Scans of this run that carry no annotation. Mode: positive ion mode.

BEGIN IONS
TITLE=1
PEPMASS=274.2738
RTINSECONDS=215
88.0768 11
121.0653 9
193.1845 8
204.9387 12
235.1123 11
264.1348 5
274.2756 100
END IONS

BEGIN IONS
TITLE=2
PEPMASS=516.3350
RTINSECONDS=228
82.0630 10
120.0710 8
126.0889 10
131.0843 8
136.0716 5
145.1041 11
148.0814 7
185.1349 7
351.0941 8
353.2550 8
436.3341 10
438.2989 8
449.2763 6
451.2844 6
496.3214 6
498.3279 13
500.3052 6
516.3318 100
END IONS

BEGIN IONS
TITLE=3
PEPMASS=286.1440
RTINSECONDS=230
84.0825 4
86.0952 23
115.0513 29
130.9980 5
135.0443 47
135.1210 5
143.0503 13
171.0448 18
172.0476 6
173.0599 17
201.0548 100
202.0535 11
215.1027 7
243.0052 4
249.1021 5
254.1346 6
255.0863 4
286.1458 71
END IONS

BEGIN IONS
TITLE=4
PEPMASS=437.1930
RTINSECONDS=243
95.0808 11
100.9960 4
133.1048 5
155.1400 4
159.1072 4
169.0461 4
179.0223 2
243.1344 4
255.0960 5
303.1160 4
398.3236 3
418.0964 5
421.2941 4
435.2460 4
437.1939 100
END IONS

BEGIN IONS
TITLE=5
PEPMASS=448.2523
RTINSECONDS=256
81.0642 4
86.0120 11
88.0151 5
105.0809 4
109.0999 10
131.0823 4
132.0123 12
159.0349 4
159.1151 10
180.0905 6
192.0349 7
199.0885 6
218.0484 5
331.1403 5
388.2272 11
402.2510 7
446.3578 4
448.2506 100
END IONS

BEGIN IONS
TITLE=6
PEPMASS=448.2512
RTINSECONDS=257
76.0206 10
91.0538 13
102.9781 11
134.0175 9
150.0518 15
151.1467 9
192.0142 13
256.0654 13
269.2220 9
284.1976 9
289.2020 12
292.9089 10
388.2325 17
412.3414 9
415.2812 10
428.3366 9
446.3188 19
448.2533 100
END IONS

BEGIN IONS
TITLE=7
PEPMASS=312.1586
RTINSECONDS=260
112.0753 34
141.0732 27
164.1050 8
169.0650 30
177.0957 9
193.1787 6
199.0769 27
218.7760 5
219.1794 8
225.0450 9
227.0716 82
228.0762 15
231.1308 5
237.0240 6
268.1553 5
299.2618 6
306.0176 5
312.1612 100
END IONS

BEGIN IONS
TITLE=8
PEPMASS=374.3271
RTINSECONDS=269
255.2320 100
256.2357 17
374.3277 90
END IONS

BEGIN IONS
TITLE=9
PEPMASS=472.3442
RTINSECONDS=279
106.0730 6
115.0481 5
118.0742 7
121.0630 11
161.1332 17
178.1272 9
196.1333 6
206.0860 6
226.1513 6
255.2118 14
256.2143 11
394.3140 7
412.3235 63
413.3195 7
413.3711 5
454.3047 5
469.3443 5
472.3424 100
END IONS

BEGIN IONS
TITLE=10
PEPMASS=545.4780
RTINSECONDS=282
81.0683 10
83.0833 11
85.1026 5
97.0985 5
121.1015 9
125.0903 5
149.1306 5
153.1240 10
157.1237 6
163.1438 6
167.1390 5
185.1537 5
219.2112 29
237.2207 34
238.2258 7
255.1621 6
255.2304 100
256.2337 11
END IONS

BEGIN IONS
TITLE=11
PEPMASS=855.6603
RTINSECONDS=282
120.0803 5
195.0737 5
254.7202 5
273.2605 5
285.1236 5
293.1798 10
311.1873 90
312.1933 29
315.1762 5
329.1999 83
330.2010 27
330.2526 7
333.2030 5
347.2119 59
348.2111 16
583.4250 100
584.4300 38
585.4238 9
END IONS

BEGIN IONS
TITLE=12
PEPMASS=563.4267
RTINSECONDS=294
293.2088 100
294.2072 13
372.1546 4
END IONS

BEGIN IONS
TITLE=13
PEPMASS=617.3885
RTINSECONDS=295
122.0713 3
140.0666 3
165.0634 3
173.0516 3
174.0817 3
182.9677 3
231.9839 3
245.9165 2
277.0875 20
293.0496 3
311.0660 2
347.2659 3
351.2896 3
352.9410 2
522.8249 3
527.7462 2
540.0220 2
617.3917 100
END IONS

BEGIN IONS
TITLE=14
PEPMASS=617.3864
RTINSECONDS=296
87.0555 4
149.0173 4
158.9934 4
184.0500 6
203.1255 4
267.0599 4
274.1455 4
277.0905 13
371.9844 4
373.9620 4
455.3287 5
499.3068 4
501.2913 4
525.2997 5
525.3394 14
527.3417 4
583.4362 4
617.3856 100
END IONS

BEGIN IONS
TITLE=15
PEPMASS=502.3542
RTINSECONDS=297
95.0843 2
109.1019 2
121.1020 3
128.0685 3
129.0734 2
131.0860 2
143.0787 2
147.1152 2
159.0751 1
166.0950 2
175.1452 2
195.1395 3
327.2880 4
328.2899 2
484.3460 3
499.3363 2
499.3712 3
502.3546 100
END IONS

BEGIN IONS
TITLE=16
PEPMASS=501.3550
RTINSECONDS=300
81.0680 2
84.9609 3
97.0937 3
163.0885 3
195.0947 2
201.1384 4
201.8708 4
223.1716 3
235.1130 2
254.1709 2
301.1365 2
327.2904 3
457.3260 3
486.5257 2
499.3397 4
499.3767 10
499.4244 2
501.3556 100
END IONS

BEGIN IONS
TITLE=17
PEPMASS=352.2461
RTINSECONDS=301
109.0990 9
136.0853 6
144.9311 11
151.1003 14
192.8924 17
294.2022 7
307.1601 11
331.1888 5
352.2465 100
END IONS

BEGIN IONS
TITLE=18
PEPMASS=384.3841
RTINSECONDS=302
79.0528 5
83.0862 8
84.0493 5
86.1060 5
95.0845 5
97.0997 5
122.8787 6
138.1289 4
151.1372 4
158.0335 6
183.0519 5
207.1423 6
229.2055 4
266.2789 4
298.1323 5
366.3739 32
367.3629 4
384.3844 100
END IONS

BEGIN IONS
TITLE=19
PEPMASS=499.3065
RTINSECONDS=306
93.0691 4
98.9794 13
121.0640 36
122.0677 6
138.0883 10
151.1456 7
243.2337 4
327.2883 100
328.2854 10
407.2589 7
478.3657 12
496.3819 41
497.3283 16
497.3760 34
END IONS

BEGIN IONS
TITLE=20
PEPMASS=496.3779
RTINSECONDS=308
95.0829 5
98.9797 8
121.0641 42
138.0877 5
139.1010 4
149.1336 7
173.0200 5
189.1679 4
220.1344 7
229.0509 5
288.1960 4
327.2879 26
328.2946 8
341.2830 4
371.1925 3
478.3686 59
479.3734 12
496.3806 100
END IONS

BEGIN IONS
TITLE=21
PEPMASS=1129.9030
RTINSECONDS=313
135.1172 7
149.1313 6
163.1480 4
195.1376 6
249.1866 5
323.2711 4
341.2831 11
359.2947 100
360.2983 25
735.5941 6
753.6027 7
END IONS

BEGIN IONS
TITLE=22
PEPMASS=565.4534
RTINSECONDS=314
79.0515 11
95.0880 14
109.0981 23
123.1147 13
133.0984 16
135.1139 31
147.1176 22
149.1329 24
163.1415 18
177.1273 13
177.1640 12
189.1629 11
195.1396 12
263.2046 13
323.2846 12
341.2842 32
359.3000 100
360.2961 18
END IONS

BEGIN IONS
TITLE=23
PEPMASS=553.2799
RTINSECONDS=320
377.1759 7
378.1873 7
379.1886 21
391.1899 7
393.2060 21
394.2104 8
407.1788 8
409.2393 9
421.2056 13
422.2069 6
435.2220 6
437.2334 7
453.2554 7
465.2339 8
509.2465 9
525.2480 5
525.2883 11
553.2817 100
END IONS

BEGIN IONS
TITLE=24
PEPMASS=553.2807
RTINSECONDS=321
377.1752 6
378.1934 6
379.1957 15
380.1993 9
393.2108 7
394.2289 5
405.2057 7
409.2409 14
421.2007 5
421.2291 6
422.2043 9
465.2333 22
466.2469 7
480.2538 7
481.2543 9
509.2553 11
525.2864 12
553.2802 100
END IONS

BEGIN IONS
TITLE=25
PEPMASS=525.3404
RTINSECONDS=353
95.0730 2
112.9727 1
118.0857 1
121.0632 2
138.0600 2
175.0234 2
184.0820 1
190.1332 2
241.0075 1
244.1707 2
272.1722 2
374.0194 2
411.7201 2
462.3265 2
520.3199 2
522.3398 4
523.3531 2
525.3395 100
END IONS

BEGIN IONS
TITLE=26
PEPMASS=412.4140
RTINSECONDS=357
83.0878 8
85.0613 6
107.0837 7
119.0820 6
149.1337 12
163.0166 11
177.9778 5
189.1730 8
209.0159 7
254.2731 6
311.3128 5
342.2383 5
351.1675 5
393.3499 5
394.4043 23
395.3997 9
397.3608 7
412.4170 100
END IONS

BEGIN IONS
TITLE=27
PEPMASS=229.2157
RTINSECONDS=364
83.0945 4
85.0994 3
89.0576 11
90.9770 4
94.0765 3
97.0681 4
103.0776 13
117.0914 2
119.9718 3
146.1257 3
163.9646 5
164.9574 3
168.0187 3
173.1512 9
191.1948 3
209.1880 3
211.1992 3
229.2184 100
END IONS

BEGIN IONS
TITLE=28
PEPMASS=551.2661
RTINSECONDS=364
377.1763 10
378.1818 8
379.1896 16
392.1978 6
393.2083 10
407.2232 14
420.1909 6
421.2068 7
435.2157 24
436.2174 10
449.2368 9
451.2461 10
463.2093 11
509.2567 12
510.2632 8
523.2657 13
524.2737 6
551.2675 100
END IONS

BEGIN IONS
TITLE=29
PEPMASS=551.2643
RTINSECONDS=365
378.1880 13
379.1915 20
391.1911 11
392.1960 11
393.2048 25
407.2238 22
409.2355 13
421.2014 18
422.2025 9
435.2249 34
436.2246 10
451.2491 16
463.2154 19
482.2658 9
508.2496 13
509.2523 22
523.2830 14
551.2629 100
END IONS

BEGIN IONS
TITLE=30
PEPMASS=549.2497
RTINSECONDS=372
375.1547 9
376.1642 11
390.1782 14
391.1955 10
392.1967 10
403.1863 21
404.1970 13
405.2062 22
419.1902 14
419.2208 11
433.2075 17
447.2230 10
450.2366 17
461.1930 18
464.2152 9
492.2249 11
521.2559 17
549.2454 100
END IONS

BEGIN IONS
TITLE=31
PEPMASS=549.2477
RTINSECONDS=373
217.0728 9
245.1047 8
375.1578 10
376.1613 11
391.1858 15
405.2111 12
406.2115 10
417.1731 14
419.1790 8
419.2280 13
421.2399 14
433.2017 14
434.2224 8
461.1902 12
462.1886 7
493.2533 13
521.2468 24
549.2482 100
END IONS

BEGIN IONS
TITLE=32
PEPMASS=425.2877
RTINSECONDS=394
121.0831 6
153.1182 5
159.1175 6
166.0945 14
186.1203 6
191.1781 4
195.1083 7
215.1697 6
218.0386 4
219.9115 4
240.1423 5
243.1349 5
269.2102 7
325.3288 8
352.1852 8
355.2151 5
378.2435 7
425.2872 100
END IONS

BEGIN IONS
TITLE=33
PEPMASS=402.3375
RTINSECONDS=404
77.0400 10
103.0547 30
105.0444 5
121.0647 100
122.0678 12
123.0652 5
135.1141 9
137.0589 7
138.0888 44
165.1639 6
183.0254 5
206.1246 4
353.6770 9
382.3612 11
393.3559 9
400.3002 5
402.3382 61
END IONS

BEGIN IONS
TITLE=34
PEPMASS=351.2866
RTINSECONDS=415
81.0721 10
88.0758 7
213.0607 6
293.2133 7
313.2847 5
349.2672 8
351.2886 100
END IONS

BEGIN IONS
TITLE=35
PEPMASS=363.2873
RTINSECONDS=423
106.0656 2
139.0757 2
143.0137 1
208.0585 2
262.0351 2
266.2386 2
273.0458 2
292.2807 1
306.2900 2
307.2777 1
312.8344 2
321.2756 1
339.2212 1
357.2280 1
361.1592 2
361.2017 2
361.2647 1
363.2881 100
END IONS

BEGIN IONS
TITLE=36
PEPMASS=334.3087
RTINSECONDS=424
87.9737 5
91.0530 11
95.0845 5
98.0582 6
126.1297 7
137.0427 7
168.1362 5
191.0151 6
220.8691 4
237.1815 5
278.2473 4
332.1749 4
332.2823 4
334.3109 100
END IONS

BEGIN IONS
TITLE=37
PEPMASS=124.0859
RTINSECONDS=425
107.0485 9
115.9985 12
124.0867 100
END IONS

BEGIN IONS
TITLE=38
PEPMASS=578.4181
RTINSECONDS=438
105.0635 4
121.0991 4
122.0590 5
130.0636 3
131.0500 4
133.0969 3
134.0578 3
135.1136 5
146.0562 8
148.0760 3
154.1283 3
174.0974 6
175.0954 9
187.1058 5
204.1366 24
205.1253 5
414.3234 4
578.4219 100
END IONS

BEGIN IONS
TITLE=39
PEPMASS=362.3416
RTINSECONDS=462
81.0622 7
84.0444 9
95.0468 8
95.0836 17
109.0660 7
121.1006 7
136.0955 9
166.0918 9
291.2600 5
362.3433 100
END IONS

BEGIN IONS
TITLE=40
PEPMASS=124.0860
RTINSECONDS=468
83.0602 9
112.0394 8
124.0871 100
END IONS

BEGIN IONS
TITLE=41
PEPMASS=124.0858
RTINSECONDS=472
105.9508 11
107.0545 10
124.0863 100
END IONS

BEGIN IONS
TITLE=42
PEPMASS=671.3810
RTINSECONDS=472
119.0893 4
230.0343 8
258.0312 25
260.0282 10
286.0255 68
287.0295 10
288.0220 14
290.0621 5
308.2960 100
309.2972 28
318.0546 15
346.0846 10
364.1006 5
371.2545 9
372.2660 6
669.6057 5
671.3848 72
END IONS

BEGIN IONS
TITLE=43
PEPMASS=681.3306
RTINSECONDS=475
375.1595 6
390.1739 6
405.2075 12
417.1733 5
433.2356 5
447.2187 7
449.2034 6
465.2361 7
478.2402 5
491.2004 7
493.2552 10
551.2668 7
566.2924 7
580.2922 6
594.3182 19
595.3291 9
635.2821 6
681.3323 100
END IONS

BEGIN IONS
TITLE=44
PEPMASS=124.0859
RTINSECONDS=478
81.0659 7
87.9986 6
108.0663 4
124.0861 100
END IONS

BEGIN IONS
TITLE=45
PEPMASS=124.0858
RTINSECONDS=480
83.0443 5
124.0865 100
END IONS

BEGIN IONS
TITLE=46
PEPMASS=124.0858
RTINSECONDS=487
123.0921 12
124.0378 5
124.0857 100
END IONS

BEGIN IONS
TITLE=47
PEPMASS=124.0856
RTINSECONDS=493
83.0615 6
107.0603 12
124.0851 100
END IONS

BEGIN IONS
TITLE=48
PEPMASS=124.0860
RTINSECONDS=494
123.0920 13
123.9557 5
124.0369 16
124.0865 100
END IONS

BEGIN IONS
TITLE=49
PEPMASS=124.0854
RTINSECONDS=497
83.0595 6
124.0865 100
END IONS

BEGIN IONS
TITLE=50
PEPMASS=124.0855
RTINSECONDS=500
83.0546 6
124.0844 100
END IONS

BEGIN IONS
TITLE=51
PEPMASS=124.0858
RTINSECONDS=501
82.0632 2
84.0536 5
85.0387 3
105.0449 3
124.0865 100
END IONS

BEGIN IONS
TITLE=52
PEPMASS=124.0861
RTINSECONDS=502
83.0581 8
124.0860 100
END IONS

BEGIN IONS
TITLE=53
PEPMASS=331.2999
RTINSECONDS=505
91.0509 8
93.0663 3
107.0441 4
121.0637 15
123.0921 6
129.0735 3
133.0560 5
160.9106 3
162.9073 3
174.0628 3
230.0754 5
244.9628 2
273.1860 4
313.1563 8
331.2999 100
END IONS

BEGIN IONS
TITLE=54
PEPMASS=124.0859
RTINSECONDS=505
81.0582 7
82.0711 8
124.0855 100
END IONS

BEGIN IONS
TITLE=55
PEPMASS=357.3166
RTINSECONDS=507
92.0619 2
105.0679 3
121.0978 1
133.0641 2
144.0797 2
145.1066 2
147.0802 1
159.0892 1
171.0992 2
173.9869 2
184.8868 2
195.1362 4
207.1347 2
222.1469 2
313.2610 2
355.2688 5
355.3101 28
357.3147 100
END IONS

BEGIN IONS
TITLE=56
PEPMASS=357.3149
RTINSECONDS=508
83.0840 1
91.0520 2
107.0481 2
119.0494 3
121.0688 2
123.0389 1
133.0636 2
145.0969 2
158.0986 2
159.0918 1
171.0958 2
184.8866 1
199.0669 1
216.1692 1
243.0628 1
314.2681 1
355.3083 17
357.3155 100
END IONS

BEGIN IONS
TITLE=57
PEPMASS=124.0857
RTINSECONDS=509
83.0576 7
124.0870 100
END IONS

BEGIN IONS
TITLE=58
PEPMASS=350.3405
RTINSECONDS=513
95.0839 6
100.0753 8
110.0851 6
152.9647 6
171.0932 7
187.1355 5
205.1166 7
209.2143 4
218.0688 7
223.0952 7
229.1835 4
240.1383 4
265.1424 5
322.3077 6
334.3304 5
347.4041 4
348.0790 5
350.3391 100
END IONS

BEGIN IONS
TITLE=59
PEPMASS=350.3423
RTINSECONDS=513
85.0770 1
110.1035 1
113.0625 1
149.0179 1
159.1103 1
171.0916 1
173.1356 1
224.2017 1
236.2388 1
237.1192 1
265.2579 1
276.0911 1
281.2900 1
306.1844 1
322.3536 1
332.3262 1
348.2502 1
350.3434 100
END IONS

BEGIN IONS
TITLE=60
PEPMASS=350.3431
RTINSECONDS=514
82.0644 1
83.0749 1
96.0745 1
114.0886 1
126.0869 1
133.0944 1
149.1210 1
175.1532 1
223.0917 1
224.2021 1
233.0731 1
263.1700 1
305.1578 1
308.1316 1
332.3027 1
332.3286 1
335.2897 1
350.3429 100
END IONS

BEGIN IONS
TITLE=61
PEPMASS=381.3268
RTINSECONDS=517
128.9840 2
146.0951 2
158.0836 9
159.0925 3
171.0925 39
172.0948 6
184.0923 2
185.1058 5
186.1126 2
195.0688 2
204.0963 2
213.1345 2
233.1882 2
255.1840 2
319.1483 2
323.2571 2
333.1269 2
381.3275 100
END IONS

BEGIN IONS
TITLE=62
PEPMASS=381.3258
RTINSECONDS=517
81.0725 1
158.0814 4
159.0878 1
171.0899 17
172.0887 1
172.1144 1
185.1032 1
213.1363 1
241.1669 1
340.2406 1
379.1808 1
381.3269 100
END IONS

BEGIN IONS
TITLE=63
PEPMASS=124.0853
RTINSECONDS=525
83.0590 10
122.0941 4
124.0857 100
END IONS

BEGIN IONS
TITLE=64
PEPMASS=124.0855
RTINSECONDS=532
83.0628 4
107.0581 2
124.0855 100
END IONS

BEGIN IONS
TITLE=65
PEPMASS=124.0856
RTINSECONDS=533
83.0584 7
84.0629 5
124.0850 100
END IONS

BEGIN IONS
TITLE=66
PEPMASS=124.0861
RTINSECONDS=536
83.0577 3
124.0863 100
END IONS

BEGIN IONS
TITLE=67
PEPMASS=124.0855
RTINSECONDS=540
83.0564 4
107.0437 3
124.0862 100
END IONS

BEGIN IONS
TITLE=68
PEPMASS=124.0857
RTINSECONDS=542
83.0589 8
124.0864 100
END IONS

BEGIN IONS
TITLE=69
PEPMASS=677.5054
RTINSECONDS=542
331.1053 3
348.2574 3
350.2437 3
391.3151 3
398.3441 3
417.2700 7
435.2859 9
436.2780 5
504.8176 3
511.1435 3
538.8536 4
553.3580 3
556.2910 3
590.4770 17
591.4946 10
597.4023 3
659.4792 3
677.5092 100
END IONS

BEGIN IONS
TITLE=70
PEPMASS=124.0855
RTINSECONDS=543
83.0636 4
124.0853 100
END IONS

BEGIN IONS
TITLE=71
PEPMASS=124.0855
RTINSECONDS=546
123.0909 7
123.9794 1
124.0343 16
124.0853 100
END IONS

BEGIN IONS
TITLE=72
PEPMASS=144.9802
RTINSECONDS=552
85.0409 14
121.9648 100
123.9645 20
131.9597 11
133.9557 8
144.9835 14
END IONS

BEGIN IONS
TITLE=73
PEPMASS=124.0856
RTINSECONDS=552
83.0580 10
84.0516 8
124.0863 100
END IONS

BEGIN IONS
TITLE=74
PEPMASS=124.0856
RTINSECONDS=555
80.0500 3
83.0620 3
124.0851 100
END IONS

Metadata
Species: Homo sapiens
Mass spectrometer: maXis
Material: feces
Extract: methanol-water (1:1)
Method: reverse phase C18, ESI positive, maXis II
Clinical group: healthy
Data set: twin study
